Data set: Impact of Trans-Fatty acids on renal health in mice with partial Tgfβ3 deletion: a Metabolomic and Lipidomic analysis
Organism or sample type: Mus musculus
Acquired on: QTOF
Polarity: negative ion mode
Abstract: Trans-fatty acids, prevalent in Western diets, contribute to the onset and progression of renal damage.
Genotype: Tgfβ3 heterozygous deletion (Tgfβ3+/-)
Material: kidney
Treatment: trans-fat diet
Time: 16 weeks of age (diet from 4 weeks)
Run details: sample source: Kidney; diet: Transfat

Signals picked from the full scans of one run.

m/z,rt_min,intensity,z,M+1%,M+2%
202.940,27.01,2.1e3,-,-,-
1054.954,27.01,1.0e3,-,-,-
322.895,27.01,9.0e2,-,-,-
222.950,27.03,9.1e2,-,-,-
188.943,27.05,1.0e3,-,-,-
322.889,27.08,1.3e3,-,-,-
760.962,27.08,8.9e2,-,-,-
94.920,27.10,1.2e3,-,-,-
956.962,27.11,1.3e3,-,-,-
643.849,27.11,8.5e2,-,-,-
254.931,27.13,1.1e3,-,-,-
104.957,27.15,1.4e3,-,-,-
182.898,27.15,1.0e3,-,-,-
160.989,27.16,3.1e3,-,-,-
180.913,27.16,1.5e3,-,-,-
163.925,27.16,1.1e3,-,-,-
213.914,27.16,8.5e2,-,-,-
160.985,27.18,3.1e3,-,-,-
238.933,27.18,9.3e2,-,-,-
188.947,27.20,1.2e3,-,-,-
207.920,27.20,8.8e2,-,-,-
232.917,27.20,8.6e2,-,-,-
173.909,27.21,8.6e2,-,-,-
204.942,27.23,2.3e3,-,-,-
170.871,27.23,1.2e3,-,-,-
778.956,27.23,9.3e2,-,-,-
236.929,27.25,8.9e2,-,-,-
117.935,27.26,9.1e2,-,-,-
219.967,27.26,9.1e2,-,-,-
150.961,27.26,8.9e2,-,-,-
160.977,27.30,2.6e3,-,-,-
162.839,27.30,1.4e3,-,-,-
272.959,27.30,1.1e3,-,-,-
492.898,27.30,9.0e2,-,-,-
160.984,27.31,2.8e3,-,-,-
134.960,27.31,8.5e2,-,-,-
254.932,27.33,1.2e3,-,-,-
624.964,27.33,1.1e3,-,-,-
204.956,27.33,1.1e3,-,-,-
89.025,27.35,9.0e2,-,-,-
95.953,27.36,9.8e2,-,-,-
1006.944,27.36,8.6e2,-,-,-
324.882,27.38,1.3e3,-,-,-
203.941,27.38,1.1e3,-,-,-
131.969,27.38,9.0e2,-,-,-
93.035,27.41,1.2e3,-,-,-
462.974,27.41,9.4e2,-,-,-
297.900,27.41,8.5e2,-,-,-
538.962,27.43,1.9e3,-,-,-
165.979,27.43,1.0e3,-,-,-
163.978,27.43,8.9e2,-,-,-
522.969,27.43,8.5e2,-,-,-
163.926,27.45,1.1e3,-,-,-
178.977,27.46,1.1e3,-,-,-
424.983,27.46,9.9e2,-,-,-
308.909,27.48,9.9e2,-,-,-
291.885,27.50,9.4e2,-,-,-
178.993,27.50,9.0e2,-,-,-
411.881,27.51,9.0e2,-,-,-
129.880,27.53,1.1e3,-,-,-
143.937,27.53,9.6e2,-,-,-
680.056,27.53,9.1e2,-,-,-
688.950,27.55,3.0e3,-,-,-
99.945,27.55,1.5e3,-,-,-
374.956,27.55,9.3e2,-,-,-
103.950,27.55,8.9e2,-,-,-
324.886,27.60,1.2e3,-,-,-
1024.937,27.60,1.1e3,-,-,-
660.969,27.60,1.0e3,-,-,-
438.968,27.60,9.2e2,-,-,-
204.956,27.61,1.4e3,-,-,-
144.922,27.61,1.1e3,-,-,-
356.924,27.61,8.8e2,-,-,-
254.934,27.63,1.4e3,-,-,-
371.901,27.63,1.0e3,-,-,-
148.918,27.63,1.0e3,-,-,-
160.984,27.65,2.9e3,-,-,-
297.900,27.65,8.9e2,-,-,-
293.987,27.65,8.8e2,-,-,-
57.962,27.65,8.7e2,-,-,-
263.871,27.65,8.5e2,-,-,-
472.968,27.65,8.4e2,-,-,-
165.938,27.66,9.5e2,-,-,-
219.965,27.66,8.8e2,-,-,-
303.914,27.66,8.7e2,-,-,-
439.889,27.68,1.2e3,-,-,-
1138.921,27.68,8.5e2,-,-,-
460.985,27.71,9.6e2,-,-,-
147.011,27.71,8.8e2,-,-,-
397.227,27.71,8.7e2,-,-,-
146.961,27.73,2.2e3,-,-,-
163.978,27.73,9.5e2,-,-,-
119.946,27.73,9.3e2,-,-,-
104.961,27.73,9.0e2,-,-,-
180.900,27.76,1.7e3,-,-,-
152.902,27.76,9.7e2,-,-,-
180.915,27.78,1.4e3,-,-,-
324.883,27.78,1.0e3,-,-,-
460.859,27.78,8.4e2,-,-,-
200.940,27.80,1.1e3,-,-,-
182.898,27.80,9.3e2,-,-,-
129.937,27.81,1.2e3,-,-,-
104.996,27.81,8.5e2,-,-,-
233.932,27.83,1.0e3,-,-,-
422.970,27.83,8.5e2,-,-,-
204.941,27.85,2.2e3,-,-,-
889.939,27.85,9.7e2,-,-,-
296.990,27.88,1.1e3,-,-,-
187.942,27.90,1.5e3,-,-,-
411.880,27.91,1.1e3,-,-,-
304.984,27.91,8.7e2,-,-,-
388.874,27.93,1.3e3,-,-,-
643.849,27.93,8.5e2,-,-,-
143.937,27.96,1.2e3,-,-,-
272.960,27.96,1.1e3,-,-,-
89.025,27.96,9.2e2,-,-,-
294.989,27.98,1.8e3,-,-,-
203.941,27.98,1.1e3,-,-,-
462.972,27.98,9.4e2,-,-,-
656.964,27.98,8.7e2,-,-,-
137.900,28.00,9.5e2,-,-,-
379.156,28.00,8.8e2,-,-,-
131.996,28.01,1.2e3,-,-,-
213.015,28.01,1.0e3,-,-,-
104.958,28.03,1.3e3,-,-,-
522.967,28.03,8.8e2,-,-,-
172.867,28.05,1.0e3,-,-,-
680.057,28.05,8.4e2,-,-,-
129.976,28.08,2.5e3,-,-,-
254.934,28.08,1.9e3,-,-,-
191.948,28.10,3.0e3,-,-,-
134.988,28.10,1.0e3,-,-,-
1024.945,28.10,9.7e2,-,-,-
329.029,28.11,8.9e2,-,-,-
325.906,28.13,1.2e3,-,-,-
178.977,28.13,1.2e3,-,-,-
225.898,28.13,1.1e3,-,-,-
385.981,28.13,1.1e3,-,-,-
265.971,28.13,9.2e2,-,-,-
188.945,28.15,9.4e2,-,-,-
704.973,28.16,8.5e2,-,-,-
180.915,28.18,1.7e3,-,-,-
802.959,28.18,9.2e2,-,-,-
780.823,28.20,9.8e2,-,-,-
165.979,28.20,8.9e2,-,-,-
180.900,28.21,1.7e3,-,-,-
227.968,28.21,1.2e3,-,-,-
939.934,28.21,8.9e2,-,-,-
828.951,28.21,8.6e2,-,-,-
472.968,28.21,8.5e2,-,-,-
154.992,28.23,1.2e3,-,-,-
1138.921,28.23,9.8e2,-,-,-
421.841,28.23,8.6e2,-,-,-
160.977,28.25,2.7e3,-,-,-
388.875,28.25,1.0e3,-,-,-
397.228,28.25,9.7e2,-,-,-
460.983,28.26,8.9e2,-,-,-
172.867,28.28,9.3e2,-,-,-
1002.945,28.28,8.7e2,-,-,-
262.912,28.30,1.1e3,-,-,-
219.966,28.30,9.6e2,-,-,-
131.995,28.31,1.0e3,-,-,-
204.955,28.33,1.1e3,-,-,-
118.943,28.33,8.6e2,-,-,-
93.035,28.35,1.0e3,-,-,-
117.936,28.35,9.3e2,-,-,-
462.974,28.36,9.6e2,-,-,-
521.990,28.36,8.5e2,-,-,-
322.892,28.38,1.0e3,-,-,-
291.884,28.40,9.2e2,-,-,-
272.960,28.40,8.7e2,-,-,-
236.930,28.43,1.0e3,-,-,-
238.933,28.45,8.5e2,-,-,-
178.978,28.46,1.2e3,-,-,-
170.871,28.46,9.2e2,-,-,-
384.983,28.48,1.9e3,-,-,-
134.988,28.48,9.3e2,-,-,-
329.029,28.48,8.4e2,-,-,-
447.974,28.50,1.1e3,-,-,-
180.900,28.51,1.8e3,-,-,-
366.905,28.51,9.0e2,-,-,-
305.918,28.51,8.7e2,-,-,-
180.914,28.53,1.4e3,-,-,-
147.011,28.53,8.7e2,-,-,-
138.907,28.55,1.2e3,-,-,-
188.948,28.55,1.2e3,-,-,-
134.960,28.55,9.3e2,-,-,-
806.972,28.56,1.1e3,-,-,-
57.962,28.56,1.1e3,-,-,-
926.949,28.56,8.5e2,-,-,-
139.891,28.58,9.8e2,-,-,-
160.976,28.61,2.5e3,-,-,-
262.859,28.63,1.3e3,-,-,-
178.952,28.65,1.5e3,-,-,-
147.940,28.65,9.2e2,-,-,-
706.960,28.65,8.4e2,-,-,-
200.941,28.68,1.1e3,-,-,-
123.005,28.68,9.7e2,-,-,-
293.987,28.68,9.7e2,-,-,-
372.974,28.68,8.4e2,-,-,-
160.989,28.70,3.0e3,-,-,-
180.914,28.70,1.6e3,-,-,-
256.894,28.70,1.2e3,-,-,-
222.950,28.70,9.4e2,-,-,-
165.041,28.70,9.3e2,-,-,-
628.965,28.70,9.1e2,-,-,-
126.881,28.71,3.0e3,-,-,-
204.955,28.71,1.2e3,-,-,-
152.898,28.71,9.9e2,-,-,-
266.151,28.71,9.8e2,-,-,-
796.796,28.71,9.4e2,-,-,-
268.983,28.73,1.5e3,-,-,-
188.933,28.73,8.5e2,-,-,-
137.900,28.75,1.1e3,-,-,-
105.014,28.75,8.8e2,-,-,-
370.002,28.76,1.1e3,-,-,-
151.895,28.76,8.7e2,-,-,-
566.902,28.76,8.4e2,-,-,-
303.913,28.78,9.6e2,-,-,-
203.941,28.78,9.6e2,-,-,-
263.870,28.80,1.0e3,-,-,-
178.978,28.80,1.0e3,-,-,-
854.826,28.80,9.4e2,-,-,-
213.915,28.81,1.0e3,-,-,-
278.911,28.81,8.6e2,-,-,-
304.983,28.81,8.4e2,-,-,-
322.892,28.83,1.0e3,-,-,-
180.908,28.90,1.7e3,-,-,-
145.896,28.90,1.3e3,-,-,-
94.920,28.90,1.2e3,-,-,-
946.950,28.90,1.1e3,-,-,-
522.968,28.90,9.3e2,-,-,-
174.908,28.90,8.5e2,-,-,-
160.989,28.91,2.8e3,-,-,-
119.946,28.91,1.0e3,-,-,-
472.968,28.91,8.6e2,-,-,-
105.014,28.93,1.1e3,-,-,-
213.015,28.93,1.0e3,-,-,-
674.963,28.93,9.5e2,-,-,-
375.843,28.95,9.0e2,-,-,-
146.960,28.96,2.3e3,-,-,-
420.841,28.98,2.4e3,-,-,-
988.930,28.98,2.3e3,-,-,-
137.900,28.98,1.1e3,-,-,-
165.979,28.98,1.1e3,-,-,-
1006.941,28.98,8.6e2,-,-,-
796.795,28.98,8.4e2,-,-,-
93.035,29.00,9.7e2,-,-,-
160.976,29.01,2.5e3,-,-,-
95.952,29.03,8.8e2,-,-,-
806.979,29.05,1.1e3,-,-,-
272.960,29.05,9.5e2,-,-,-
266.152,29.06,1.2e3,-,-,-
188.944,29.06,1.1e3,-,-,-
356.924,29.06,8.8e2,-,-,-
174.908,29.08,8.5e2,-,-,-
99.945,29.10,1.4e3,-,-,-
488.830,29.10,1.1e3,-,-,-
182.898,29.10,1.1e3,-,-,-
117.936,29.10,8.6e2,-,-,-
388.874,29.11,1.2e3,-,-,-
462.971,29.11,8.7e2,-,-,-
246.936,29.11,8.7e2,-,-,-
176.909,29.13,1.0e3,-,-,-
740.960,29.13,1.0e3,-,-,-
839.943,29.13,9.9e2,-,-,-
180.900,29.18,1.8e3,-,-,-
180.914,29.20,1.4e3,-,-,-
131.996,29.21,9.3e2,-,-,-
147.940,29.21,8.5e2,-,-,-
219.951,29.21,8.5e2,-,-,-
188.933,29.23,1.1e3,-,-,-
143.938,29.23,9.4e2,-,-,-
172.867,29.23,9.1e2,-,-,-
379.157,29.23,8.4e2,-,-,-
94.981,29.25,9.2e2,-,-,-
438.968,29.26,8.7e2,-,-,-
411.880,29.28,8.9e2,-,-,-
104.996,29.30,1.1e3,-,-,-
488.966,29.31,1.2e3,-,-,-
180.911,29.33,1.6e3,-,-,-
147.963,29.33,1.4e3,-,-,-
188.948,29.35,1.1e3,-,-,-
216.938,29.35,8.6e2,-,-,-
203.941,29.36,9.6e2,-,-,-
114.949,29.36,9.5e2,-,-,-
255.009,29.38,1.0e3,-,-,-
131.969,29.38,9.6e2,-,-,-
152.901,29.38,8.9e2,-,-,-
926.950,29.38,8.5e2,-,-,-
217.952,29.40,1.0e3,-,-,-
704.975,29.40,9.3e2,-,-,-
221.024,29.40,8.9e2,-,-,-
796.796,29.40,8.7e2,-,-,-
322.889,29.41,1.2e3,-,-,-
304.983,29.41,9.0e2,-,-,-
710.966,29.41,8.6e2,-,-,-
473.285,29.43,1.3e3,-,-,-
460.985,29.43,8.5e2,-,-,-
146.960,29.45,2.5e3,-,-,-
134.988,29.45,9.8e2,-,-,-
1024.942,29.45,9.5e2,-,-,-
200.940,29.46,8.5e2,-,-,-
89.025,29.48,8.7e2,-,-,-
443.830,29.50,1.5e3,-,-,-
160.977,29.51,2.5e3,-,-,-
151.895,29.51,9.6e2,-,-,-
422.971,29.51,9.1e2,-,-,-
374.985,29.51,8.6e2,-,-,-
624.966,29.51,8.5e2,-,-,-
147.940,29.53,1.0e3,-,-,-
119.946,29.53,9.3e2,-,-,-
322.893,29.53,9.1e2,-,-,-
262.859,29.55,1.5e3,-,-,-
143.937,29.55,1.2e3,-,-,-
118.980,29.60,1.4e3,-,-,-
324.885,29.60,1.0e3,-,-,-
1074.930,29.60,9.9e2,-,-,-
1047.937,29.63,1.3e3,-,-,-
474.976,29.63,1.0e3,-,-,-
96.939,29.63,9.2e2,-,-,-
660.822,29.65,1.3e3,-,-,-
94.921,29.65,1.1e3,-,-,-
204.956,29.66,1.2e3,-,-,-
255.009,29.66,9.3e2,-,-,-
216.938,29.66,8.5e2,-,-,-
225.898,29.68,1.1e3,-,-,-
462.974,29.68,9.5e2,-,-,-
144.923,29.68,9.1e2,-,-,-
291.884,29.70,1.1e3,-,-,-
492.898,29.71,8.8e2,-,-,-
188.933,29.73,1.0e3,-,-,-
272.960,29.73,1.0e3,-,-,-
507.876,29.73,8.5e2,-,-,-
297.901,29.73,8.4e2,-,-,-
213.015,29.75,9.6e2,-,-,-
1054.954,29.76,9.6e2,-,-,-
163.978,29.78,9.0e2,-,-,-
324.890,29.78,8.9e2,-,-,-
262.912,29.80,1.0e3,-,-,-
780.822,29.80,9.8e2,-,-,-
939.935,29.81,8.7e2,-,-,-
139.891,29.81,8.5e2,-,-,-
248.904,29.83,1.1e3,-,-,-
236.929,29.83,1.0e3,-,-,-
322.895,29.83,9.0e2,-,-,-
606.038,29.85,1.1e3,-,-,-
172.867,29.85,1.1e3,-,-,-
1049.934,29.85,1.0e3,-,-,-
146.961,29.86,2.3e3,-,-,-
114.949,29.86,1.1e3,-,-,-
163.926,29.86,1.0e3,-,-,-
371.901,29.88,1.1e3,-,-,-
182.898,29.88,9.7e2,-,-,-
789.947,29.88,8.6e2,-,-,-
299.934,29.91,1.4e3,-,-,-
89.025,29.91,9.0e2,-,-,-
119.947,29.91,8.7e2,-,-,-
97.946,29.91,8.7e2,-,-,-
372.975,29.91,8.5e2,-,-,-
94.918,29.93,1.1e3,-,-,-
135.903,29.95,2.9e3,-,-,-
307.856,29.95,2.6e3,-,-,-
178.977,29.95,1.2e3,-,-,-
95.953,29.98,9.9e2,-,-,-
217.952,29.98,9.0e2,-,-,-
256.935,30.00,9.4e2,-,-,-
188.947,30.05,1.2e3,-,-,-
427.857,30.06,8.9e2,-,-,-
211.917,30.08,1.7e3,-,-,-
219.951,30.08,9.6e2,-,-,-
134.961,30.08,9.6e2,-,-,-
152.902,30.08,9.5e2,-,-,-
1038.926,30.10,2.3e3,-,-,-
233.946,30.10,9.4e2,-,-,-
104.958,30.11,1.1e3,-,-,-
308.909,30.11,1.1e3,-,-,-
204.955,30.11,1.0e3,-,-,-
151.895,30.11,8.9e2,-,-,-
157.931,30.11,8.7e2,-,-,-
728.957,30.11,8.4e2,-,-,-
854.826,30.13,9.3e2,-,-,-
1050.938,30.15,9.3e2,-,-,-
131.969,30.15,8.9e2,-,-,-
129.880,30.16,1.2e3,-,-,-
828.952,30.16,8.6e2,-,-,-
322.890,30.16,8.5e2,-,-,-
139.892,30.16,8.4e2,-,-,-
178.992,30.18,9.1e2,-,-,-
160.989,30.21,2.8e3,-,-,-
180.900,30.21,2.0e3,-,-,-
188.943,30.23,8.5e2,-,-,-
160.984,30.25,2.7e3,-,-,-
294.990,30.25,1.7e3,-,-,-
1022.932,30.25,1.2e3,-,-,-
690.963,30.25,9.9e2,-,-,-
680.057,30.25,8.4e2,-,-,-
160.976,30.26,2.3e3,-,-,-
385.981,30.26,1.3e3,-,-,-
180.914,30.28,1.5e3,-,-,-
